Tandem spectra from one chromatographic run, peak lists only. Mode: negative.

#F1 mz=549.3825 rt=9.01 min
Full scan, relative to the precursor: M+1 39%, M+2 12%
- (229.182,999)
- (230.186,254)
- (319.197,136)
- (320.196,111)
- (549.379,94)

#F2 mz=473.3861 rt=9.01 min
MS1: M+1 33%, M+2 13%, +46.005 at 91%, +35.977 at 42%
- (218.306,181)
- (219.092,289)
- (457.354,274)
- (473.381,999)

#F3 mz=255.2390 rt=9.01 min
- (237.221,999)

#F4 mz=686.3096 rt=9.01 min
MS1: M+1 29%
- (116.929,354)
- (271.227,381)
- (282.994,345)
- (312.289,390)
- (355.324,999)
- (642.563,363)

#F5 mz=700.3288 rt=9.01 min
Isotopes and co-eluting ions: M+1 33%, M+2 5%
- (264.987,143)
- (312.291,999)
- (313.292,182)
- (476.274,199)
- (496.285,110)
- (516.286,157)
- (641.574,388)
- (642.581,131)

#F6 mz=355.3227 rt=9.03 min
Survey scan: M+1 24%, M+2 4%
- (255.234,37)
- (355.323,999)

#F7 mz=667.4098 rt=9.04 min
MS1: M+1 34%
- (126.904,225)
- (611.330,127)
- (667.413,999)

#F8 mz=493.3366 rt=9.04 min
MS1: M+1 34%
- (255.234,220)
- (363.187,336)
- (433.261,172)
- (493.335,999)

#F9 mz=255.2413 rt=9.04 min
- (133.356,616)
- (237.221,999)

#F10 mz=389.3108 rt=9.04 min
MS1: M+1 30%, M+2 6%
- (126.905,493)
- (329.289,999)

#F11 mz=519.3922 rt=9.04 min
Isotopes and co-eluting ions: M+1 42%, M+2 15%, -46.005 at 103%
- (473.389,999)

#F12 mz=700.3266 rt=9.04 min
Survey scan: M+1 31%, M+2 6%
- (216.990,118)
- (312.291,999)
- (461.360,146)
- (476.269,220)
- (516.292,165)
- (641.573,630)
- (642.568,245)

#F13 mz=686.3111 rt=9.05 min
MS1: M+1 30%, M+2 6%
- (134.894,666)
- (355.309,999)
- (355.323,719)
- (540.271,683)
- (641.572,894)

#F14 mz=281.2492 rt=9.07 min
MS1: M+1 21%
- (281.248,999)

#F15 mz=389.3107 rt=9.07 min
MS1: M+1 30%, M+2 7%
- (329.285,999)
- (329.293,866)

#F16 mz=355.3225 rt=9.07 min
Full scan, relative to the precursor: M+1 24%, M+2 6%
- (255.233,91)
- (355.322,999)

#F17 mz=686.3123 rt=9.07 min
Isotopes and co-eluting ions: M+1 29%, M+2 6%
- (356.319,914)
- (641.579,999)

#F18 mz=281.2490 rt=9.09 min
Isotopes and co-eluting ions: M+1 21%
- (159.159,22)
- (281.250,999)

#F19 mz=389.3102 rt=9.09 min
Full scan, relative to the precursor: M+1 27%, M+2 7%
- (103.035,999)
- (329.287,863)

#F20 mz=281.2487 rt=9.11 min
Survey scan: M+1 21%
- (281.221,11)
- (281.249,999)

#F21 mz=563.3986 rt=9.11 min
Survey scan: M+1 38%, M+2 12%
- (229.181,999)
- (230.186,95)
- (243.199,57)
- (255.229,50)
- (281.247,97)
- (333.214,135)
- (563.401,130)

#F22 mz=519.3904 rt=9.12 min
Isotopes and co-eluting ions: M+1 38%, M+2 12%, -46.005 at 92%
- (473.386,999)

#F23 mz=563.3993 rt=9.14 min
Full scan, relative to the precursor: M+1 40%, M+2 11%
- (229.181,999)
- (230.185,207)
- (231.185,76)
- (243.197,260)
- (281.246,138)
- (282.251,56)
- (319.192,64)
- (333.209,73)
- (509.258,47)
- (563.397,138)

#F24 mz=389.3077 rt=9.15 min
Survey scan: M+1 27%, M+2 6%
- (329.287,999)

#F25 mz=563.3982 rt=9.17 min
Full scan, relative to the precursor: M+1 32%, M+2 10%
- (162.011,49)
- (229.181,999)
- (230.185,146)
- (243.195,389)
- (255.229,64)
- (280.245,65)
- (281.248,184)
- (319.188,123)
- (333.212,137)
- (563.397,193)

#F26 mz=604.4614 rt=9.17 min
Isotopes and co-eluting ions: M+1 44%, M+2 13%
- (126.905,322)
- (602.422,157)
- (604.462,999)

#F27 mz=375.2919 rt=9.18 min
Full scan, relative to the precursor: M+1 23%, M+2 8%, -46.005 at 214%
- (281.249,999)

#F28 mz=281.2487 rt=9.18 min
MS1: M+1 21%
- (251.223,8)
- (281.248,999)

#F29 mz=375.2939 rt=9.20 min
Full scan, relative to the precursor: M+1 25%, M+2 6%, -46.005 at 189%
- (281.252,999)

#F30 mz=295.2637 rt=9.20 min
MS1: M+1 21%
- (189.055,98)
- (295.265,999)

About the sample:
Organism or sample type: Asparagopsis taxiformis
Instrument: Bruker timsTOF
Sample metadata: time: Winter; material: gametophyte thalli; sampling year: 2023; site: Shikmona; sample source: sample
Dataset: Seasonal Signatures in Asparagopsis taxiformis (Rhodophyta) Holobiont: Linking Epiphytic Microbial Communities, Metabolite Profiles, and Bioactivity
